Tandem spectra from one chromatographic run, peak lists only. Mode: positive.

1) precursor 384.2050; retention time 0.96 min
# m/z,Int. (%)
84.0802,20
86.0581,35
101.0693,67
127.0853,41
129.0663,26
143.0774,25
155.0815,28
171.0745,66
226.1554,19
244.1663,58
301.1846,66
320.1760,100
320.6805,24
321.1849,20

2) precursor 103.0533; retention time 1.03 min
# m/z,Int. (%)
76.0273,8
77.0378,100
78.0382,5
81.0317,9
95.0509,30
103.0528,24

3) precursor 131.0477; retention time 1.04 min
# m/z,Int. (%)
75.0259,10
77.0372,64
78.0416,8
78.9959,8
84.0828,11
85.0305,13
90.9031,5
95.0486,34
103.0527,100
104.0156,8
104.0563,12

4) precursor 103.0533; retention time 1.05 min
# m/z,Int. (%)
76.0270,7
77.0375,100
78.0406,5
89.0349,5
91.0148,6
95.0473,38
96.0516,4
103.0540,32

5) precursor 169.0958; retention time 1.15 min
# m/z,Int. (%)
77.0388,4
80.0558,7
84.9584,17
92.0549,3
93.0683,4
94.0720,5
103.0540,29
104.0567,59
105.0576,7
119.0689,3
120.0797,18
121.0828,100
122.0829,3
169.0942,6

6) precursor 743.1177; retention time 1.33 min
# m/z,Int. (%)
105.0677,21
122.0946,17
152.0555,6
191.1200,7
318.1175,7
344.1671,6
412.8680,8
414.0281,7
418.1772,6
437.1792,6
587.4822,7
599.2513,7
622.0267,100
623.0327,23

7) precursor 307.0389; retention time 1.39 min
# m/z,Int. (%)
83.0564,17
84.0792,14
110.0714,10
116.0734,15
117.9797,10
140.0143,55
158.0257,35
184.0264,17
186.0201,100
195.1096,29
217.9967,31
218.9970,12
225.1210,11
283.0629,15

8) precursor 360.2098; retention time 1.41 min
# m/z,Int. (%)
84.0431,2
86.0591,56
86.0951,22
136.0716,3
137.0630,3
143.0401,2
143.0770,3
143.1165,25
167.0468,3
171.0707,3
175.1165,4
189.0856,100
190.0873,8
298.1434,3

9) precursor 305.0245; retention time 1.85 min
# m/z,Int. (%)
86.0962,13
98.0587,15
132.1012,11
137.0814,9
155.9763,15
165.9963,15
173.9835,26
184.0044,100
185.0097,11
197.9660,13
215.9777,77
217.9724,8
241.0108,10
245.1306,28

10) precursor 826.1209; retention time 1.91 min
# m/z,Int. (%)
83.0207,3
186.0741,4
188.0690,39
189.0727,4
205.0959,15
309.9481,3
468.5711,4
488.1610,4
513.1101,3
604.6765,3
622.0302,100
623.0413,11
641.1524,3
663.6702,5

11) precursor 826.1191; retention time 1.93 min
# m/z,Int. (%)
112.0509,3
188.0691,41
189.0745,6
190.0740,3
205.0974,20
262.1015,2
507.1651,3
518.6605,3
540.0029,4
620.0059,3
622.0286,100
622.9695,3
623.0311,12
624.0314,4

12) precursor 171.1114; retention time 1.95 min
# m/z,Int. (%)
83.0479,14
84.9594,17
88.0133,16
88.9511,15
90.9032,13
90.9439,15
90.9702,12
101.0140,12
113.0294,12
115.0524,100
116.0561,21
122.0168,11
169.0929,13
171.1112,10

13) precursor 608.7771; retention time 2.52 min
# m/z,Int. (%)
86.0585,28
86.0954,20
120.0796,17
155.0801,12
171.0765,49
189.0862,100
190.0881,16
198.1282,12
226.1224,12
284.1622,22
343.1542,12
371.1540,12
412.1792,12
541.2234,31

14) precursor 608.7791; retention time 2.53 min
# m/z,Int. (%)
86.0588,35
86.0944,37
120.0796,11
171.0727,30
177.1007,12
189.0859,100
190.0874,16
284.1591,29
375.1697,11
428.1873,12
460.2571,9
509.7283,10
513.2283,9
541.2223,18

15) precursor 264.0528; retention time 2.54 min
# m/z,Int. (%)
84.0786,3
86.0046,44
86.0947,3
87.0422,3
120.0791,12
121.0811,9
132.0102,100
133.0127,5
134.0060,11
136.0724,9
150.0504,4
170.0628,3
170.0995,3
262.1284,4

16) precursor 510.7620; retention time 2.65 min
# m/z,Int. (%)
84.0782,19
86.0939,36
130.0646,16
146.0585,14
185.0849,15
188.0698,100
189.0815,20
205.0981,54
206.1018,31
211.1463,17
213.1171,14
273.1539,14
336.1962,17
440.6775,17

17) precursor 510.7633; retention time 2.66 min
# m/z,Int. (%)
84.0788,15
86.0948,30
129.1003,27
145.0585,16
146.0602,32
159.0916,20
183.1499,20
185.1644,16
188.0701,100
189.0760,30
205.0951,16
206.0997,17
229.1501,20
244.1276,18

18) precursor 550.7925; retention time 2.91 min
# m/z,Int. (%)
120.0800,16
136.0738,39
183.1494,41
188.0673,15
211.1399,33
230.1110,100
231.1202,53
235.1424,18
337.2161,25
338.2283,26
366.2255,16
401.2832,16
435.2682,28
448.9098,17

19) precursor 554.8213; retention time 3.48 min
# m/z,Int. (%)
86.0959,100
117.1054,14
120.0846,16
183.1454,16
217.1283,17
226.1178,16
231.1231,21
322.1263,17
322.1801,18
346.1312,17
365.2357,19
441.3072,18
515.3315,18
520.3052,18

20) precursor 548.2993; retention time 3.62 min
# m/z,Int. (%)
86.0954,37
110.0720,22
136.0755,100
165.0573,17
182.0828,23
183.1502,19
185.8959,16
324.1708,15
393.2056,20
410.2456,20
447.2194,21
460.2606,18
513.2717,17
541.2813,23

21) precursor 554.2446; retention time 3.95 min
# m/z,Int. (%)
253.1632,2
342.2137,2
394.8984,2
395.1945,2
442.5426,2
447.3235,2
484.7660,2
500.2217,4
502.3111,2
518.2155,3
519.3062,3
536.2359,14
536.6135,3
554.2454,100

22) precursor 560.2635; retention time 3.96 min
# m/z,Int. (%)
158.9660,3
186.0888,3
287.1139,3
359.1637,3
391.9654,3
400.9071,3
506.2286,5
507.2379,4
522.2256,4
524.2303,3
540.2377,3
557.2425,9
558.2391,4
560.2601,100

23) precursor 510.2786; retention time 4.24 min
# m/z,Int. (%)
118.9485,7
126.9515,9
188.0765,9
213.1600,8
239.1744,9
248.0982,10
259.1010,11
303.1558,11
402.2198,7
457.1974,6
457.2549,8
474.2666,40
492.2697,8
510.2783,100

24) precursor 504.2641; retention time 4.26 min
# m/z,Int. (%)
99.9887,8
154.0112,8
174.1326,8
177.0986,9
267.0090,11
267.1642,8
357.1346,8
425.3311,11
435.1711,7
486.2603,11
487.2571,17
487.3126,8
490.2632,9
504.2596,100

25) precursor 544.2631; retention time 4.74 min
# m/z,Int. (%)
139.0867,9
188.9119,6
210.9197,7
248.0646,6
249.0069,6
265.0123,7
307.0070,7
317.7541,11
323.2635,6
339.1435,10
350.8986,9
458.7758,10
473.0090,6
544.2631,100

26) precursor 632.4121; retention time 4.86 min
# m/z,Int. (%)
245.1519,3
355.2629,100
356.2668,24
357.2687,6
373.2740,21
374.2791,6
410.2579,4
431.2769,12
432.2799,3
447.2405,18
448.2452,5
465.2524,21
466.2558,7
483.2594,5

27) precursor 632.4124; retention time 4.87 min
# m/z,Int. (%)
245.1509,3
355.2627,100
356.2665,29
357.2694,3
373.2731,22
374.2781,8
429.2364,3
431.2780,13
432.2801,3
447.2426,13
448.2408,3
465.2528,26
466.2549,9
483.2653,7

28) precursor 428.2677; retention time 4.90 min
# m/z,Int. (%)
107.0845,2
147.1136,4
213.1640,4
227.1791,2
245.1510,4
254.1985,2
259.1669,2
319.2408,3
337.2491,4
355.2626,100
356.2663,27
357.2687,3
373.2703,5
411.2169,4

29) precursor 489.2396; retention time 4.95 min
# m/z,Int. (%)
355.2588,10
402.2249,8
411.2257,14
429.2308,16
431.2775,28
447.2414,57
449.2737,9
453.2624,15
454.2660,13
456.2505,12
456.7700,11
465.2506,100
466.2469,15
466.2825,10

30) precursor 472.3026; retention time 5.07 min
# m/z,Int. (%)
128.9532,8
163.1078,9
200.9550,9
256.8963,10
296.2175,12
397.2523,13
397.2775,11
398.2733,14
401.3237,11
414.0911,9
416.1364,10
431.2811,15
454.2958,34
472.2987,100

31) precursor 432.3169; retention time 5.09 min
# m/z,Int. (%)
94.0730,57
121.0991,100
145.1010,82
158.0829,51
202.1750,53
215.1780,98
217.1630,65
258.9158,55
261.9227,52
279.1759,57
281.1902,52
285.9071,78
321.2541,67
339.2668,59

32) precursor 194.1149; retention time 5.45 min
# m/z,Int. (%)
105.0435,7
107.0491,56
135.0419,100
150.8921,7
153.1111,10
166.0738,7
192.0475,10
194.1143,10

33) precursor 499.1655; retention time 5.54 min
# m/z,Int. (%)
83.0605,100
84.0642,16
90.9763,9
161.0081,10
194.9336,10
221.0498,11
238.9657,9
260.0717,9
270.0720,8
281.0665,10
355.7458,14
437.1958,36
453.1535,16
454.1305,11

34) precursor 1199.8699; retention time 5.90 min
# m/z,Int. (%)
415.2817,100
416.2851,26
417.2885,4
433.2922,17
434.2952,4
807.5754,28
808.5787,14
809.5817,4

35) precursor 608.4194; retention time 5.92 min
# m/z,Int. (%)
175.1487,3
215.1809,4
339.2688,6
357.2785,100
358.2821,30
359.2857,3
403.2682,3
412.2778,3
431.2475,11
432.2540,4
449.2575,23
450.2604,6
467.2662,14
468.2685,6

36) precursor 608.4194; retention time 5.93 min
# m/z,Int. (%)
195.1375,4
247.1670,4
339.2673,8
357.2777,100
358.2816,36
403.2686,5
412.2733,5
431.2446,13
432.2501,7
449.2569,26
450.2609,6
467.2670,14
468.2699,4
608.4139,4

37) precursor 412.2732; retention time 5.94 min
# m/z,Int. (%)
109.1003,7
161.1306,10
163.1469,5
189.1649,4
195.1361,7
215.1785,6
216.1760,4
243.2098,4
247.1759,4
261.1822,6
275.1996,5
357.2780,100
358.2812,26
395.2258,11

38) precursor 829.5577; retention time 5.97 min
# m/z,Int. (%)
357.2813,3
415.2829,14
416.2853,3
437.1924,25
437.2631,100
438.2018,4
438.2643,27
439.2669,6
455.2727,3
757.5180,3
758.5117,2
825.5266,3
829.5638,8

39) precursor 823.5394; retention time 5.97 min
# m/z,Int. (%)
415.2803,5
416.2879,7
431.2535,23
432.2498,4
437.1947,9
437.2600,14
450.2679,4
451.2709,6
468.2809,7
627.0421,6
627.3548,7
627.3852,10
627.9029,16
823.5389,100

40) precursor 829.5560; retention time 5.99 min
# m/z,Int. (%)
415.3055,3
416.2859,3
437.1954,21
437.2643,100
438.1967,8
438.2679,29
439.1983,3
439.2642,6
455.2752,5
467.2738,4
757.5147,7
758.5295,4
826.5555,3
829.5441,11

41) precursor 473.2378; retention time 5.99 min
# m/z,Int. (%)
80.9459,21
357.2723,23
383.1693,14
413.2374,53
414.2454,16
415.2840,100
416.2759,24
431.2453,39
432.2439,22
433.2951,17
437.2620,17
449.2557,69
463.7531,12
473.2386,14

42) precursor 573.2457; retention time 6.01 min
# m/z,Int. (%)
182.0204,13
322.0164,13
369.0979,13
405.2368,16
415.2852,12
437.2657,100
438.2647,44
441.2273,14
441.3171,11
505.2534,24
525.1847,16
529.1707,11
531.2231,12
570.3046,13

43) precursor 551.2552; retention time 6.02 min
# m/z,Int. (%)
137.0698,9
157.0782,9
289.2212,8
366.8646,9
406.0103,10
415.2794,25
422.7509,9
426.0204,10
431.2138,9
437.2605,100
438.2781,22
489.2031,9
497.7316,8
505.2529,24

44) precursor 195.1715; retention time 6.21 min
# m/z,Int. (%)
79.0537,10
83.0471,8
107.0474,89
108.0520,5
110.0673,8
111.0532,9
135.0435,100
136.0477,8
139.1131,26
161.0829,10
163.0767,6

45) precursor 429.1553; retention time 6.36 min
# m/z,Int. (%)
80.9447,10
85.0263,9
85.1010,9
90.9745,42
146.0442,8
146.1075,8
177.1603,13
226.9530,29
250.8891,10
257.0769,11
311.2914,100
331.2260,9
398.3456,12
427.3281,12

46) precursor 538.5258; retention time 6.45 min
# m/z,Int. (%)
84.0561,7
90.9752,5
109.1055,7
121.0978,6
128.9503,11
200.9528,51
223.1427,7
252.2703,14
256.2635,9
264.2675,100
265.2722,15
282.2768,25
339.1924,6
463.4686,7

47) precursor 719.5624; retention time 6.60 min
# m/z,Int. (%)
81.0693,7
174.9515,7
184.0714,100
185.0745,6
242.9467,16
252.8723,10
310.9292,20
354.9559,6
378.9168,15
406.3269,11
599.7739,6
716.4824,6
717.5662,6
719.5689,11

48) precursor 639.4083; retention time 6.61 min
# m/z,Int. (%)
184.8856,13
226.9409,15
247.1301,10
294.9806,9
302.8022,9
418.8970,10
506.7606,9
595.3746,10
601.9039,9
619.4543,11
633.1885,11
636.4637,9
637.1112,9
639.4020,100

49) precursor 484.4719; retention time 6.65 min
# m/z,Int. (%)
85.0972,8
90.9745,9
97.0979,9
102.0920,16
169.0808,8
179.1010,8
204.8918,11
228.2286,63
255.2327,10
256.2587,17
283.2639,100
284.2572,16
437.2688,16
484.4763,60

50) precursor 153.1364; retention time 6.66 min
# m/z,Int. (%)
96.0768,6
98.0824,15
109.0757,6
111.0639,10
121.0780,4
153.1387,100

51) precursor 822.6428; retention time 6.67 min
# m/z,Int. (%)
135.0010,7
158.9588,17
162.9099,10
195.0597,8
226.9479,25
264.2677,17
310.9157,8
378.9113,8
420.9162,8
478.8610,8
482.3239,7
713.4934,8
727.1069,10
822.6459,100

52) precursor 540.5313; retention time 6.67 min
# m/z,Int. (%)
162.9093,7
200.9508,92
226.9545,12
252.2631,7
258.2578,9
264.2673,100
265.2719,13
282.2791,28
311.2992,15
330.2387,7
336.9226,17
339.1360,8
520.5051,12
540.5330,19

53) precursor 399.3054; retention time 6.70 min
# m/z,Int. (%)
80.9460,7
90.9749,7
111.0416,9
128.9496,7
176.1118,8
183.9878,6
189.0217,15
214.0480,7
280.1276,7
287.1276,9
303.1099,7
357.1642,10
363.2783,7
399.3078,100

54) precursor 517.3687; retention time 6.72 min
# m/z,Int. (%)
130.0925,9
184.8876,11
186.8850,8
189.0500,9
210.1174,10
226.9433,8
230.9148,8
252.8772,18
264.2694,10
352.9141,9
360.0514,8
376.2266,8
377.2391,9
517.3680,100

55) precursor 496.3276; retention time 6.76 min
# m/z,Int. (%)
90.9755,36
123.0385,8
158.9621,72
162.9100,12
200.1307,8
212.2303,7
226.9514,100
277.1419,7
362.9320,7
363.1530,11
405.3240,7
453.2580,7
494.2537,7
496.3257,65

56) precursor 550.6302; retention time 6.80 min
# m/z,Int. (%)
184.8850,10
221.0770,10
241.0147,11
249.0675,10
252.2673,10
264.2660,15
265.2674,10
267.2333,16
344.2363,14
437.2642,17
484.3582,14
487.3176,10
547.2430,13
550.6221,100

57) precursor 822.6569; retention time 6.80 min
# m/z,Int. (%)
106.9487,46
200.9539,48
226.9610,100
252.1753,34
256.9634,35
284.2861,38
320.8662,47
336.9283,34
608.9811,43
638.6028,51
640.6259,37
765.4941,51
802.6847,37
820.4803,36

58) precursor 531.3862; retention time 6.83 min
# m/z,Int. (%)
90.9762,15
177.0034,6
177.0429,5
179.0808,8
184.8849,8
200.9494,18
226.9466,10
282.2159,5
283.2646,11
284.2937,7
303.2278,5
337.0698,5
524.3282,7
531.3871,100

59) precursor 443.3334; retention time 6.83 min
# m/z,Int. (%)
90.9763,6
128.9500,11
184.8867,5
256.2657,3
302.1511,4
325.3083,4
331.2378,4
343.2207,4
357.1477,4
359.0312,4
375.3168,4
400.9664,4
441.3025,4
443.3300,100

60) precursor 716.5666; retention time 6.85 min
# m/z,Int. (%)
90.9769,11
174.9537,16
184.0714,47
200.9505,17
252.2611,15
253.2711,14
264.2683,100
265.2716,17
282.2774,19
310.9254,29
518.4937,26
520.5096,9
536.5033,16
698.5604,9

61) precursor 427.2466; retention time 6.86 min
# m/z,Int. (%)
90.9747,100
133.1000,10
158.9620,50
167.1022,11
184.8870,51
189.0079,22
226.9493,18
235.0978,15
301.1551,12
311.2853,10
315.1150,27
320.9730,11
424.4605,9
427.2485,52

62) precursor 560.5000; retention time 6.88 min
# m/z,Int. (%)
86.0958,8
158.9647,7
216.9418,7
262.1517,10
278.2536,7
279.1585,10
299.3005,8
355.8581,7
357.1568,10
358.1631,10
404.7638,7
407.8057,12
557.5395,7
560.5062,100

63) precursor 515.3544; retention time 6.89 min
# m/z,Int. (%)
83.0872,8
164.0834,7
186.8915,9
228.2346,21
256.2627,100
257.2645,10
264.2635,11
282.2793,7
283.2633,55
284.2627,26
285.2706,11
512.5071,12
513.5067,7
515.3561,83

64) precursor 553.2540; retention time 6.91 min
# m/z,Int. (%)
90.9755,5
164.9181,4
264.2655,23
265.2707,6
278.2791,6
283.0968,4
313.3264,3
323.2527,4
385.3587,4
419.1878,12
536.4967,4
550.6261,54
551.6356,43
553.2539,100

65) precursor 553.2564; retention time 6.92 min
# m/z,Int. (%)
90.9745,4
128.9529,7
158.9633,6
238.9312,3
242.0758,3
252.2700,7
253.2762,4
264.2681,12
419.1803,13
513.3113,4
550.6289,45
551.3650,6
551.6261,18
553.2602,100

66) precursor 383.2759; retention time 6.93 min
# m/z,Int. (%)
112.0846,8
135.0020,7
171.0588,8
181.0238,9
184.8902,7
217.1230,6
246.0669,5
251.1173,7
315.1750,4
325.1644,6
343.2162,8
364.0721,6
364.3535,8
383.2756,100

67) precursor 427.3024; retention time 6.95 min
# m/z,Int. (%)
90.9755,42
156.9478,5
158.9626,50
184.8878,8
189.0145,10
226.9506,17
273.0863,6
277.1397,5
301.1396,7
315.1171,19
316.1206,5
336.3163,5
425.2874,19
427.3025,100

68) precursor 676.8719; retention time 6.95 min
# m/z,Int. (%)
82.9469,6
140.1425,5
141.0671,6
155.0976,6
158.9690,7
184.0739,11
200.9516,100
226.9543,6
336.9237,22
345.2300,6
365.1034,5
491.2958,7
525.3118,5
539.2661,5

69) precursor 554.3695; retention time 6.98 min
# m/z,Int. (%)
158.9608,12
216.9236,28
226.9496,21
264.2658,21
282.2745,18
326.3468,12
419.1890,11
485.1156,14
503.3196,11
550.6215,18
551.3661,11
551.6314,90
552.6295,36
554.3739,100

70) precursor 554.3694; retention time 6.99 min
# m/z,Int. (%)
139.0728,9
200.9135,10
216.9174,17
226.9516,22
264.2678,57
272.2576,15
282.2889,16
347.2288,9
420.7800,9
535.3065,9
551.3693,10
551.6310,52
552.2800,12
554.3748,100

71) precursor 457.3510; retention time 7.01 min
# m/z,Int. (%)
90.9739,7
141.1288,5
158.9634,6
184.8695,4
184.8898,18
199.1315,7
226.9480,3
284.2652,4
319.9935,3
329.1168,5
391.1345,7
394.7588,5
397.1911,5
457.3485,100

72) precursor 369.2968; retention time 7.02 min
# m/z,Int. (%)
128.9537,8
131.0446,8
163.0496,9
184.8885,64
245.0181,7
250.9129,7
266.8623,8
268.0048,7
270.1854,11
284.2861,10
285.0087,8
311.1239,11
354.0296,9
369.3008,100

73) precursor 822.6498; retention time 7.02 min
# m/z,Int. (%)
90.9743,7
148.9528,3
158.9611,3
200.9491,13
216.9210,4
238.2529,3
254.9692,2
284.2656,2
348.9052,2
352.9088,4
378.9138,5
441.1294,3
497.0215,3
822.6429,100

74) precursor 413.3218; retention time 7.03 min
# m/z,Int. (%)
90.9736,11
98.1038,8
133.0829,9
140.9749,11
148.9327,5
176.0675,11
207.0268,9
213.0147,9
244.1362,11
287.1900,10
354.1993,10
384.3667,12
411.3551,5
413.3267,100

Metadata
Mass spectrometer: maXis
Preparation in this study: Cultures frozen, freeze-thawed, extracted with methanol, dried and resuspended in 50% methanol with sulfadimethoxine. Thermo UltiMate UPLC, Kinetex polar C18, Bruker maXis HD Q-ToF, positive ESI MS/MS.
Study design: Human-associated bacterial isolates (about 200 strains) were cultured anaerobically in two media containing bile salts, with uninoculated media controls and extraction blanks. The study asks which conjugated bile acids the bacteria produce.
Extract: methanol
Method: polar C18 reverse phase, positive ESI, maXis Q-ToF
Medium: fecal culture medium with bile salts
Run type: medium control
Strain: Parabacteroides goldsteinii CC87F
Time: 72 h anaerobic incubation
Data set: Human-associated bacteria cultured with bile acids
